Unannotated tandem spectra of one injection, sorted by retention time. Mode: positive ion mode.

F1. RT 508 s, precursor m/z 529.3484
strong (>30%): 177.0591 223.0633 251.0591
medium (5-30%): 179.0739 195.0688 205.0549 207.0687 241.0750 252.0630 269.0722 279.1273 325.1343 393.2065 527.4020

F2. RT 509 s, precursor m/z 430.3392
strong (>30%): 120.0824 166.0898 427.3466
medium (5-30%): 103.0567 121.0848 131.0522 167.0945 428.3499
weak (<5%): 149.0612

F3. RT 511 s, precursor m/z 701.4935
strong (>30%): 701.4905
medium (5-30%): 687.4867
weak (<5%): 85.1028 125.0024 133.0892 169.0324 177.1142 310.2888 336.1810 365.1378 625.3673 688.4970 698.4581 699.4659

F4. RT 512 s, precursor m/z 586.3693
strong (>30%): 586.3674
medium (5-30%): 125.0008 169.0286 309.2839 323.0939 367.1200 411.1442 445.3192 455.1718 489.3520 534.3843 577.3984 583.4069 583.9007

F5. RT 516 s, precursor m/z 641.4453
strong (>30%): 641.4455
weak (<5%): 117.0926 133.0887 157.1213 169.0287 175.1358 297.2796 325.2052 337.1089 389.2571 447.2995 563.3882 638.4368 639.3902

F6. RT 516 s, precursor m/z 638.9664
strong (>30%): 117.0922 157.1069 175.1336 325.2020 337.1096 389.2548 447.2969 621.4252 635.4371 637.4081
medium (5-30%): 297.2823 331.2120 505.3420 563.3858

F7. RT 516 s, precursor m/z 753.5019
strong (>30%): 753.4993
medium (5-30%): 367.1190 401.2925 751.5278
weak (<5%): 279.0632 323.0926 357.2685 383.2781 402.2997 445.3236 446.3284 489.3447 507.2843 751.9541

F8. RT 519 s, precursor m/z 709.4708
strong (>30%): 709.4740
medium (5-30%): 323.0916 357.2676 365.1412 401.2928 445.3233 707.5024
weak (<5%): 279.0631 366.1433 367.1210 402.2987 437.2343 706.3954 707.4164

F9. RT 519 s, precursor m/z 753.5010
strong (>30%): 753.4999
medium (5-30%): 323.0900 401.2952 445.3192 751.5218
weak (<5%): 279.0634 357.2669 367.1190 383.2842 446.3309 481.2611 507.2842 750.4602 750.5496

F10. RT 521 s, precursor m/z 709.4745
strong (>30%): 709.4722
medium (5-30%): 323.0925 357.2664 365.1406 401.2916 707.4957
weak (<5%): 279.0643 366.1451 367.1159 402.2983 419.2284 437.2331 445.3244 707.4107

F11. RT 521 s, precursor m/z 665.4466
strong (>30%): 665.4456
medium (5-30%): 313.2421 323.0910 357.2673 401.2914 437.2357 663.4727
weak (<5%): 136.0634 279.0660 358.2710 375.1917 402.3047 419.2213 663.4039

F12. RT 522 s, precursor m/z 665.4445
strong (>30%): 665.4451
medium (5-30%): 313.2394 323.0934 357.2664 401.2930 663.4729
weak (<5%): 136.0641 279.0667 339.2564 358.2723 365.1416 393.2030 437.2362 662.5098

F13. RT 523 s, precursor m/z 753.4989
strong (>30%): 753.4995
medium (5-30%): 323.0932 357.2664 401.2937 445.3238 751.5258
weak (<5%): 279.0644 339.2555 367.1159 402.2975 419.2245 437.2295 481.2575 507.2793

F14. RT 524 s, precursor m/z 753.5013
strong (>30%): 753.4996
medium (5-30%): 323.0908 401.2940 445.3203 751.5276
weak (<5%): 184.0772 279.0635 295.2278 339.2561 357.2654 367.1187 419.2227 437.2323 749.9612

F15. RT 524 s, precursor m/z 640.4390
strong (>30%): 640.4364
medium (5-30%): 133.0874 325.2022 337.1090 637.4006 637.9064 638.4036
weak (<5%): 89.0621 115.0769 125.0021 141.1671 169.0265 177.1141 229.2204

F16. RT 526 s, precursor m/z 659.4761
strong (>30%): 117.0923 175.1359 233.1768
medium (5-30%): 115.0779 133.0877 371.2465 389.2596 447.2998 505.3422 563.3893 621.4303 643.4633 656.4435 657.4614

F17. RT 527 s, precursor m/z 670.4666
strong (>30%): 670.4670
weak (<5%): 117.0910 157.1066 175.1348 233.1753 313.2061 325.2048 389.2561 447.2976 505.3381 563.3832 667.4542 667.5242 668.5291

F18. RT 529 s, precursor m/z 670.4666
strong (>30%): 670.4671
weak (<5%): 117.0932 175.1358 233.1792 313.2066 389.2577 407.2097 447.3000 505.3431 563.3813 621.4270 667.4530 667.5244 668.5208

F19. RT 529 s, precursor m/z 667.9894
strong (>30%): 665.4469 666.4496
medium (5-30%): 117.0927 175.1349 186.1258 233.1786 313.2020 357.2669 389.2560 401.2935 447.2995 505.3432 563.3865 621.4272

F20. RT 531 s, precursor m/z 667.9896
strong (>30%): 665.4462 666.4495
medium (5-30%): 117.0926 175.1375 233.1776 313.2052 313.2404 357.2672 389.2576 437.2344 447.3011 505.3413 563.3831 621.4265

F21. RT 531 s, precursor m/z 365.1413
strong (>30%): 365.1430
medium (5-30%): 243.1039
weak (<5%): 133.0998 163.0793

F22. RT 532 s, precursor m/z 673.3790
strong (>30%): 670.4666 670.9675 671.4703
medium (5-30%): 407.2102 669.9623 673.3766

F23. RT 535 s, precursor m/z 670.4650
strong (>30%): 670.4633
medium (5-30%): 115.0764 197.0095 667.4528
weak (<5%): 169.0161 185.1185 215.0194 271.0889 365.1373 369.3559 445.2862 667.0905 667.5200 668.4670

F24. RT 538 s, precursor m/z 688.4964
strong (>30%): 686.4604 686.9617
medium (5-30%): 117.0930 175.1351 233.1783 389.2552 447.2992 505.3405 563.3813 621.4250
weak (<5%): 157.1258 313.2029 331.2108 679.4720

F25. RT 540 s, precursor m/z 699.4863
strong (>30%): 699.4862
weak (<5%): 117.0923 157.1070 175.1355 186.1273 233.1763 313.2029 331.2191 389.2572 447.2989 505.3413 563.3805 621.4263 679.4694

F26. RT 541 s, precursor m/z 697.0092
strong (>30%): 117.0917 157.1228 175.1350 186.1257 233.1792 331.2135 389.2538 447.2996 505.3394 563.3815 621.4250 679.4671
medium (5-30%): 157.1062 695.4665

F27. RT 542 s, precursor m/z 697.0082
strong (>30%): 117.0919 157.1059 175.1351 186.1264 233.1772 313.2018 389.2539 447.2992 505.3418 563.3840 621.4271 679.4659
medium (5-30%): 331.2125 695.4764

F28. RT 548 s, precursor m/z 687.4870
strong (>30%): 115.0765 117.0908 684.4611 684.9601 685.4688
medium (5-30%): 157.1252 173.1189 311.1846 387.2419 389.2501 445.2817 447.2952 503.3238 685.9698

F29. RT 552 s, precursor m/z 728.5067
strong (>30%): 728.5070
medium (5-30%): 724.9768
weak (<5%): 117.0919 157.1060 175.1355 186.1257 389.2544 447.2985 505.3402 563.3817 621.4246 679.4655 725.4796 725.9852

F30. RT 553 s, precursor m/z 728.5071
strong (>30%): 728.5071
weak (<5%): 117.0921 157.1063 175.1356 186.1271 331.2142 389.2562 447.2985 505.3394 563.3809 621.4258 679.4675 724.9749 725.4816

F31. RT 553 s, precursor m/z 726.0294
strong (>30%): 117.0919 175.1355 233.1770 389.2542 447.2985 505.3395 563.3823 621.4236 723.4005 723.4830 724.4779
medium (5-30%): 157.1058 157.1230 679.4675

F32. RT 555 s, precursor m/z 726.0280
strong (>30%): 117.0921 157.1049 175.1353 186.1262 233.1776 389.2543 447.2985 505.3399 563.3830 621.4264 679.4667 723.4009 723.4855 724.4788

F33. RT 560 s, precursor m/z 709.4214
strong (>30%): 365.1396 707.4066 709.4216
medium (5-30%): 87.0450 108.0873 117.0920 175.1350 337.1070 366.1448 651.3466 653.3534 706.4728 706.9786 707.4926

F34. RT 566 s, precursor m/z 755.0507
strong (>30%): 115.0764 117.0921 157.1059 157.1227 175.1349 186.1262 233.1773 389.2537 447.2971 505.3388 563.3825 621.4230 679.4667 737.5114

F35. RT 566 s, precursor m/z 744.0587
strong (>30%): 115.0757 117.0921 157.1234 175.1349 233.1776 389.2553 447.2980 505.3400 563.3812 621.4246 679.4673 737.5098
medium (5-30%): 157.1063 331.2125

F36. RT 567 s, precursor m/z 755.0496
strong (>30%): 115.0762 117.0927 157.1061 157.1238 175.1344 186.1264 233.1768 389.2549 447.2972 505.3395 563.3824 621.4236 679.4661 737.5071

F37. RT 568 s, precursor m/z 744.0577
strong (>30%): 115.0764 117.0922 157.1244 175.1351 186.1267 233.1778 331.2115 389.2555 447.2960 505.3387 563.3835 621.4231 679.4664 737.5068

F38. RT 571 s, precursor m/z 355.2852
strong (>30%): 355.2863
medium (5-30%): 105.0341

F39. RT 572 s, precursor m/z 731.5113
strong (>30%): 87.0447 117.0925 157.1244 175.1338 417.2512 533.3354 729.0074
medium (5-30%): 115.0759 203.1299 233.1755 261.1708 359.2080 475.2949 728.5043

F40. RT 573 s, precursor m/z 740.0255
strong (>30%): 87.0445 115.0761 117.0919 157.1238 175.1348 200.1246 203.1304 417.2506 563.3871 621.4260 679.4664 719.4981 720.0034 737.5120

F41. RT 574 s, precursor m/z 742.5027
strong (>30%): 742.5035
medium (5-30%): 87.0447
weak (<5%): 115.0757 117.0915 157.1237 175.1356 233.1770 389.2595 417.2510 447.2981 505.3408 563.3836 679.4737 737.5106

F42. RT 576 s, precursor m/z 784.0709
strong (>30%): 117.0922 157.1054 175.1344 186.1255 233.1786 331.2130 389.2559 447.2975 505.3393 563.3824 621.4240 679.4633 737.5092
medium (5-30%): 99.0810

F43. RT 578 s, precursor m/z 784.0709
strong (>30%): 115.0765 117.0919 157.1054 175.1353 186.1268 215.1485 233.1769 389.2553 447.2966 505.3380 563.3802 621.4248 679.4664 737.5068

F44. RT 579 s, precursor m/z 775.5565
strong (>30%): 115.0766 117.0918 157.1053 157.1240 175.1348 186.1265 233.1777 389.2544 447.2973 505.3394 563.3809 621.4238 679.4669 737.5107

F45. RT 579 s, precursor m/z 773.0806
strong (>30%): 115.0767 117.0924 157.1236 175.1354 186.1258 233.1774 389.2543 447.2965 505.3394 563.3818 621.4227 679.4673 737.5096 771.5274

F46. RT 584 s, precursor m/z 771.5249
strong (>30%): 771.5249
medium (5-30%): 87.0453 115.0765 117.0915 175.1351 389.2551 447.2951 505.3399 563.3799
weak (<5%): 157.1236 417.2504 621.4227 679.4594 737.5071

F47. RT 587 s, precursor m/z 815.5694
strong (>30%): 815.5684
medium (5-30%): 505.3383
weak (<5%): 117.0919 157.1051 175.1346 186.1253 233.1766 389.2568 447.2971 563.3807 621.4236 679.4659 737.5068 795.5504

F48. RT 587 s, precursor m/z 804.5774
strong (>30%): 115.0763 117.0918 157.1226 175.1348 186.1262 233.1775 331.2131 389.2542 447.2968 505.3392 563.3816 621.4235 679.4647 737.5071

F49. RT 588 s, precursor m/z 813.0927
strong (>30%): 117.0924 157.1051 157.1234 175.1349 186.1256 233.1772 389.2555 447.2957 505.3386 563.3804 621.4236 679.4648 737.5069 795.5502

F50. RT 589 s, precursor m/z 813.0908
strong (>30%): 117.0918 157.1054 157.1236 175.1346 186.1262 233.1762 389.2552 447.2961 505.3386 563.3804 621.4231 679.4658 737.5076 795.5519

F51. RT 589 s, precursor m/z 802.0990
strong (>30%): 115.0761 117.0918 157.1227 175.1351 186.1260 233.1768 389.2545 447.2966 505.3381 563.3810 621.4232 679.4634 737.5074
medium (5-30%): 795.5501

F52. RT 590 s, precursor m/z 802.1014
strong (>30%): 115.0761 117.0921 157.1234 175.1348 186.1267 233.1757 389.2541 447.2963 505.3395 563.3814 621.4231 679.4669 737.5099 795.5504

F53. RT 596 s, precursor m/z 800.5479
strong (>30%): 800.5440
medium (5-30%): 87.0448 115.0766 117.0917 157.1229 175.1343 233.1770 389.2530 447.2969 505.3384 563.3791 621.4247 679.4649 737.5073

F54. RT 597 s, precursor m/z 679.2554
strong (>30%): 337.1082 365.1393
medium (5-30%): 338.1097 366.1433

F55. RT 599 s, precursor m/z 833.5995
strong (>30%): 115.0755 117.0915 157.1234 175.1347 186.1258 233.1776 389.2531 447.2957 505.3385 563.3824 621.4211 679.4639 737.5062
medium (5-30%): 795.5541

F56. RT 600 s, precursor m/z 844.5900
strong (>30%): 844.5894
medium (5-30%): 117.0915 186.1268 447.2952 505.3378 563.3801 621.4229
weak (<5%): 157.1043 157.1234 175.1350 233.1772 389.2527 679.4672 737.5085

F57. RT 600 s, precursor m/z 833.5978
strong (>30%): 115.0760 117.0912 157.1045 157.1235 175.1348 186.1262 233.1781 389.2548 447.2955 505.3379 563.3803 621.4246 679.4637 737.5065

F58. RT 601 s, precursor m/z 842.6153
strong (>30%): 117.0920 157.1237 175.1349 186.1256 215.1468 233.1764 389.2544 447.2983 505.3378 563.3812 621.4224 679.4613 737.5073 795.5518

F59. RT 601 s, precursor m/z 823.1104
strong (>30%): 87.0450 99.0808 108.0863 115.0764 117.0911 137.1076 157.1235 175.1344 233.1765
medium (5-30%): 101.0964 166.1311 176.1374 291.2197 367.2726

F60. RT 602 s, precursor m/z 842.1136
strong (>30%): 99.0809 117.0918 157.1062 157.1230 175.1348 233.1769 389.2533 447.2961 505.3400 563.3778 621.4232 679.4640 737.5089 795.5497

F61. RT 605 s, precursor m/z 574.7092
strong (>30%): 174.0728 247.0511 249.0639 337.1061 563.3853 571.3942 571.7260
medium (5-30%): 203.0951 209.0310 365.1459 447.2917 505.3367 571.0536 572.0577

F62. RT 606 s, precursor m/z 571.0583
strong (>30%): 571.0578
medium (5-30%): 155.0791 174.0753 175.0728 203.0956 204.0935 247.0504 249.0629 307.1094 337.1094 365.1502 389.2541 447.2954 505.3424

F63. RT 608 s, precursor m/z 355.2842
strong (>30%): 355.2842
medium (5-30%): 149.0601

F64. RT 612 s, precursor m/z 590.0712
strong (>30%): 590.0705
medium (5-30%): 155.0790 174.0732 203.0935 204.0932 232.1173 249.0642 307.1043 447.2916 505.3325
weak (<5%): 117.0909 209.0333 233.1126 247.0501

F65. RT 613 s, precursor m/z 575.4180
strong (>30%): 87.0447 108.0869 115.0761 117.0914 157.1243 175.1340 337.1085 389.2527 447.2970 505.3387 563.3773 575.4169
medium (5-30%): 137.1078 166.1297

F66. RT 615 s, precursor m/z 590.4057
strong (>30%): 590.4044
medium (5-30%): 174.0736 203.0942 204.0931 232.1156 249.0632 505.3378
weak (<5%): 155.0798 175.0714 209.0325 365.1475 389.2509 447.2957 563.3770

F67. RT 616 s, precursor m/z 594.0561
strong (>30%): 174.0738 590.4061 590.7391 591.0725
medium (5-30%): 203.0952 209.0318 232.1155 249.0643 307.1055 365.1479 447.2964 505.3411 563.3790 591.4039

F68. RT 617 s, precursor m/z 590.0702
strong (>30%): 590.0705
medium (5-30%): 155.0802 174.0729 203.0951 232.1150 249.0652 261.1383 389.2542 447.2955
weak (<5%): 175.0716 247.0487 365.1491 505.3364 563.3809

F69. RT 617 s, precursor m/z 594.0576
strong (>30%): 249.0649 590.4058 590.7405 591.0729
medium (5-30%): 174.0736 203.0938 232.1149 247.0493 307.1062 365.1520 447.2958 505.3405 563.3791 591.4011

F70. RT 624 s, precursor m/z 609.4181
strong (>30%): 609.4178
medium (5-30%): 155.0810 174.0753 203.0957 232.1173 249.0626 389.2562 409.2690 447.2969 467.3094 505.3343 563.3834
weak (<5%): 247.0485 307.1046

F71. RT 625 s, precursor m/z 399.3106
strong (>30%): 399.3113
medium (5-30%): 396.4198 397.4296
weak (<5%): 115.9613 135.9736 144.1384

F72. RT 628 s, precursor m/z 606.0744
strong (>30%): 155.0794 174.0726 175.0717 203.0941 232.1149 233.1132 249.0659 261.1364 262.1367 290.1589 365.1459
medium (5-30%): 204.0916 247.0507 481.2350

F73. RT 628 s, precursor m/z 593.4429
strong (>30%): 87.0447 99.0813 108.0865 115.0763 117.0922 137.1080 157.1230 166.1297 175.1350 233.1771 389.2534 447.2975 505.3398
medium (5-30%): 563.3787

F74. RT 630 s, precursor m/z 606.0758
strong (>30%): 155.0796 174.0725 175.0703 203.0947 204.0926 232.1178 233.1144 249.0645 261.1358 307.1036 539.2715
medium (5-30%): 262.1325 290.1555 481.2359

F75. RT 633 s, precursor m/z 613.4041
strong (>30%): 447.3001 505.3373 609.7550 610.0869 610.4182
medium (5-30%): 99.0815 174.0742 203.0948 232.1162 249.0648 307.1038 481.2296 563.3833 610.7557

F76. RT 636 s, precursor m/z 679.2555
strong (>30%): 337.1063 365.1389
medium (5-30%): 338.1079 366.1384

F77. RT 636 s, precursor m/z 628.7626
strong (>30%): 628.7643
medium (5-30%): 155.0791 174.0735 203.0952 232.1143 233.1129 249.0659 261.1365 389.2568 447.2952 505.3379 563.3809 621.4224
weak (<5%): 204.0913

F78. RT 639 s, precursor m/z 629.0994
strong (>30%): 629.0998
medium (5-30%): 155.0810 174.0734 203.0959 204.0938 232.1152 249.0652 261.1358 389.2531 447.2946 505.3388 563.3803 621.4240
weak (<5%): 233.1133

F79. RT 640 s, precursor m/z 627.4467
strong (>30%): 174.0731 203.0941 232.1156 624.0371
medium (5-30%): 117.0916 155.0800 249.0622 261.1380 389.2524 438.2896 447.2976 505.3375 563.3776 621.4217

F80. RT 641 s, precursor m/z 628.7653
strong (>30%): 628.7657
medium (5-30%): 117.0914 174.0735 203.0944 232.1164 249.0639 261.1371 389.2522 447.2941 505.3372 563.3796 621.4243
weak (<5%): 175.0716 233.1136

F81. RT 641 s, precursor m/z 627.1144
strong (>30%): 174.0738 232.1157 624.0361
medium (5-30%): 117.0915 203.0939 233.1134 249.0657 261.1367 389.2525 409.2666 447.2980 505.3358 563.3800 621.4216

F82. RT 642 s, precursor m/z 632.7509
strong (>30%): 629.1000 629.4337 629.7673
medium (5-30%): 174.0731 203.0960 232.1168 249.0640 307.1075 365.1468 481.2349 505.3379 563.3804 621.4244 630.1050

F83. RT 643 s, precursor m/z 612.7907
strong (>30%): 87.0444 99.0807 108.0867 115.0757 117.0919 137.1072 157.1243 166.1291 175.1343 233.1764 389.2530 447.2950 505.3389 563.3810

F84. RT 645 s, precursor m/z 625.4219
strong (>30%): 622.0323
medium (5-30%): 540.0081 623.0344
weak (<5%): 477.9915 558.0199

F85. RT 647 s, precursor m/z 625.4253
strong (>30%): 622.0324
medium (5-30%): 540.0096 623.0352
weak (<5%): 477.9918

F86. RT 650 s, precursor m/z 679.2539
strong (>30%): 337.1064 365.1383
medium (5-30%): 338.1119 366.1394

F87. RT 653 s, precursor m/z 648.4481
strong (>30%): 648.4477
medium (5-30%): 117.0914 174.0735 337.1076 389.2548 438.2894 447.2952 496.3357 505.3379 563.3832 621.4197
weak (<5%): 203.0944 232.1143 467.3124

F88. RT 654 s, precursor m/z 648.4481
strong (>30%): 648.4475
medium (5-30%): 174.0739 232.1156 337.1066 389.2519 438.2899 447.2944 467.3095 505.3362 563.3834 621.4236
weak (<5%): 203.0968 409.2692 496.3342

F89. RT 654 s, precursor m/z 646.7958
strong (>30%): 117.0917 174.0733 175.1336 203.0945 232.1166 337.1063 351.2301 389.2529 409.2713 438.2920 447.2968 505.3362 563.3771 621.4218

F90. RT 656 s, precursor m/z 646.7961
strong (>30%): 117.0926 155.0803 174.0731 203.0940 232.1164 337.1062 380.2501 389.2526 409.2747 447.2953 467.3136 505.3381 563.3798 621.4206

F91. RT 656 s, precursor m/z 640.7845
strong (>30%): 117.0913 175.1339 186.1255 380.2489 389.2530 409.2705 438.2922 447.2949 467.3128 496.3353 505.3363 563.3809 621.4191
medium (5-30%): 313.2040

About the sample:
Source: Homo sapiens
MS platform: maXis
Study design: Untargeted metabolomics of late preterm infants sampled at three body sites: skin, oral cavity and stool. The design compares the metabolite profiles of the body sites, with solvent and swab blanks and standard mixes as controls.
Preparation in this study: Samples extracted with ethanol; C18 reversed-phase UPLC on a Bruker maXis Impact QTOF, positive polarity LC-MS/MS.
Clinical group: healthy late preterm infant
Material: feces
Method: C18 RP-UPLC maXis Impact positive mode
MassIVE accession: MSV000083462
